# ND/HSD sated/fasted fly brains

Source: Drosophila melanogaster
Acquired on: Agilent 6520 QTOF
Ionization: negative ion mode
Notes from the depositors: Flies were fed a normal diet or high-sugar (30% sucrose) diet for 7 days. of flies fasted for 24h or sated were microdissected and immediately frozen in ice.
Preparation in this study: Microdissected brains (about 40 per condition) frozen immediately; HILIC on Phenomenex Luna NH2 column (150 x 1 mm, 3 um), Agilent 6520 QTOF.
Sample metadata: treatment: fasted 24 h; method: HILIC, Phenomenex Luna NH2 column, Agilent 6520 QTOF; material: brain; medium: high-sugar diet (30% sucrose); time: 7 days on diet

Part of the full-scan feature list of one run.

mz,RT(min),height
518.848,20.49,9.1e2
214.917,20.49,8.6e2
457.831,20.52,6.6e2
350.855,20.54,1.4e3
270.882,20.56,1.5e3
196.921,20.56,8.9e2
739.033,20.57,8.9e2
374.860,20.57,7.1e2
384.033,20.59,1.7e3
157.124,20.59,1.5e3
518.006,20.59,1.2e3
401.996,20.59,8.4e2
385.034,20.59,7.6e2
595.979,20.59,7.3e2
291.083,20.59,7.2e2
400.005,20.61,1.1e3
186.996,20.61,8.4e2
440.029,20.62,1.9e3
416.960,20.62,7.1e2
691.972,20.64,8.0e2
173.079,20.64,6.5e2
214.919,20.66,8.5e2
152.933,20.66,6.7e2
212.910,20.67,8.0e2
194.939,20.71,1.9e3
288.914,20.71,7.8e2
194.928,20.72,2.0e3
138.939,20.74,1.2e3
293.892,20.76,1.2e3
380.905,20.76,6.9e2
398.861,20.79,1.4e3
473.847,20.82,1.1e3
208.065,20.84,7.5e2
248.973,20.86,7.6e2
196.919,20.86,7.5e2
457.833,20.87,8.4e2
186.999,20.87,7.6e2
374.855,20.87,7.5e2
275.089,20.91,1.0e3
311.902,20.91,7.6e2
287.912,20.91,6.4e2
354.855,20.92,8.5e2
137.024,20.92,7.4e2
214.915,20.94,1.1e3
494.939,20.96,9.3e2
260.918,20.97,7.7e2
132.936,20.99,1.9e3
270.885,21.01,1.8e3
314.895,21.01,7.0e2
401.994,21.02,8.8e2
254.907,21.02,8.7e2
536.810,21.02,8.3e2
123.034,21.02,7.2e2
384.998,21.04,1.9e3
369.021,21.04,1.9e3
562.957,21.04,1.5e3
380.907,21.04,6.8e2
338.898,21.06,1.9e3
598.982,21.06,1.3e3
658.951,21.06,1.2e3
288.911,21.06,1.1e3
283.265,21.06,7.2e2
517.852,21.06,6.9e2
407.006,21.07,1.3e3
257.924,21.07,1.2e3
519.846,21.07,6.4e2
311.906,21.12,7.1e2
176.046,21.14,8.1e2
173.078,21.14,8.0e2
212.914,21.14,7.9e2
192.904,21.16,1.6e3
552.816,21.16,7.8e2
500.836,21.17,7.2e2
358.877,21.21,8.2e2
174.050,21.21,6.4e2
173.108,21.21,6.3e2
353.859,21.22,7.4e2
214.914,21.24,1.2e3
260.920,21.24,9.9e2
152.932,21.24,8.3e2
552.823,21.24,7.9e2
186.985,21.24,7.7e2
416.960,21.24,6.6e2
255.234,21.26,1.0e3
114.927,21.26,1.0e3
364.889,21.26,9.5e2
167.025,21.26,7.7e2
432.832,21.26,6.7e2
270.881,21.27,1.8e3
150.940,21.27,8.4e2
553.818,21.27,6.6e2
533.812,21.29,6.9e2
208.935,21.31,1.9e3
134.973,21.31,8.2e2
150.936,21.31,8.1e2
141.017,21.31,6.4e2
143.109,21.32,7.4e2
248.972,21.32,7.2e2
176.981,21.34,8.3e2
458.832,21.34,7.3e2
395.868,21.36,1.9e3
275.018,21.36,1.5e3
259.921,21.37,1.0e3
318.891,21.37,6.6e2
171.139,21.39,7.4e2
366.887,21.39,6.3e2
500.836,21.41,1.0e3
254.957,21.41,7.2e2
186.973,21.44,1.2e3
257.924,21.44,1.1e3
94.982,21.44,6.7e2
211.916,21.44,6.5e2
533.807,21.44,6.5e2
288.909,21.46,1.6e3
518.849,21.46,1.6e3
594.774,21.46,9.6e2
314.885,21.47,6.7e2
259.923,21.49,1.2e3
212.913,21.51,7.6e2
477.838,21.52,7.4e2
204.034,21.54,1.1e3
415.871,21.54,8.5e2
580.813,21.54,7.6e2
442.869,21.54,6.9e2
176.048,21.54,6.7e2
248.023,21.56,8.1e2
254.962,21.57,7.1e2
371.868,21.57,7.0e2
198.959,21.59,7.9e2
134.975,21.59,7.0e2
996.021,21.61,8.3e2
417.098,21.64,2.0e3
111.009,21.64,1.8e3
373.973,21.64,1.5e3
94.982,21.64,6.4e2
214.912,21.66,8.7e2
380.903,21.66,8.6e2
586.925,21.66,6.9e2
71.034,21.66,6.4e2
450.949,21.67,1.4e3
1002.921,21.67,1.1e3
302.013,21.67,8.9e2
234.994,21.67,8.3e2
293.998,21.67,8.3e2
179.030,21.69,1.8e3
431.113,21.69,8.2e2
374.970,21.69,7.4e2
458.964,21.69,7.4e2
152.046,21.71,1.4e3
508.948,21.71,1.1e3
129.019,21.71,1.1e3
90.019,21.71,8.5e2
303.012,21.71,8.1e2
354.853,21.71,6.7e2
89.044,21.71,6.7e2
371.975,21.72,1.7e3
455.970,21.72,1.3e3
199.043,21.74,1.4e3
457.966,21.74,1.2e3
205.037,21.74,8.1e2
534.944,21.76,1.5e3
150.938,21.76,9.1e2
198.953,21.76,8.4e2
176.979,21.77,7.6e2
339.898,21.81,7.1e2
98.950,21.82,9.5e2
413.864,21.82,8.0e2
212.913,21.84,9.4e2
137.937,21.86,1.2e3
306.075,21.86,8.2e2
314.895,21.86,7.7e2
233.043,21.86,7.6e2
184.985,21.87,2.0e3
259.921,21.87,1.5e3
517.853,21.87,1.0e3
656.787,21.91,9.8e2
254.956,21.92,6.3e2
196.906,21.96,1.0e3
312.894,21.97,2.0e3
186.974,21.97,9.9e2
612.785,21.97,7.4e2
415.877,21.99,1.1e3
442.865,21.99,7.6e2
554.818,22.01,6.6e2
430.834,22.02,1.2e3
330.902,22.02,1.0e3
173.076,22.04,1.0e3
520.853,22.04,7.7e2
171.138,22.04,7.4e2
167.024,22.06,6.8e2
252.925,22.09,1.1e3
272.881,22.11,1.3e3
439.876,22.11,1.2e3
216.917,22.11,6.7e2
155.061,22.12,7.6e2
233.047,22.12,7.0e2
196.910,22.14,1.0e3
314.888,22.14,8.8e2
255.233,22.16,1.1e3
134.973,22.16,9.0e2
